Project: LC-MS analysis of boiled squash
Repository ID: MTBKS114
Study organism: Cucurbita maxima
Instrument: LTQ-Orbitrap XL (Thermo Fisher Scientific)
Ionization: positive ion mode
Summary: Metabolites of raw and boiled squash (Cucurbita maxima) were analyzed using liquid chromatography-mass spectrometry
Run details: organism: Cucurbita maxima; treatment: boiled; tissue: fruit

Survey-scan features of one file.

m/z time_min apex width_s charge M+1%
349.208 6.92 2.0e5 6 - -
129.102 6.92 1.1e5 8 - -
112.076 6.92 1.1e5 8 - -
679.277 6.92 8.6e4 10 1 33
207.050 6.92 7.6e4 18 - -
175.111 6.95 1.2e5 8 - -
165.076 6.95 1.1e5 15 - -
136.043 6.95 6.7e4 8 - -
143.034 6.95 6.1e4 36 - -
286.113 6.98 2.5e5 8 - -
194.048 6.98 2.0e5 9 - -
991.335 6.98 9.3e4 11 1 39
153.517 6.98 8.2e4 6 - -
255.045 6.98 6.0e4 6 - -
258.108 7.00 5.2e5 6 - -
445.113 7.00 4.7e5 6 - -
572.230 7.00 4.1e5 6 - -
233.063 7.00 3.6e5 6 - -
475.074 7.00 2.2e5 6 - -
175.060 7.00 1.5e5 8 - -
281.045 7.00 1.4e5 6 - -
684.256 7.00 1.3e5 6 - -
415.102 7.00 1.2e5 8 - -
787.230 7.00 1.2e5 6 - -
355.123 7.00 1.0e5 6 - -
490.177 7.00 9.3e4 9 - -
335.092 7.00 6.5e4 8 - -
251.034 7.00 6.5e4 15 - -
734.283 7.03 5.1e5 5 - -
324.165 7.03 2.2e5 6 - -
206.102 7.03 2.1e5 8 - -
231.111 7.03 1.7e5 6 - -
276.048 7.03 1.6e5 5 - -
550.234 7.03 1.5e5 6 - -
283.150 7.03 1.3e5 6 - -
190.144 7.03 1.2e5 5 - -
404.140 7.03 1.1e5 9 - -
164.038 7.03 1.1e5 8 - -
232.129 7.03 9.4e4 8 - -
667.229 7.03 7.8e4 8 - -
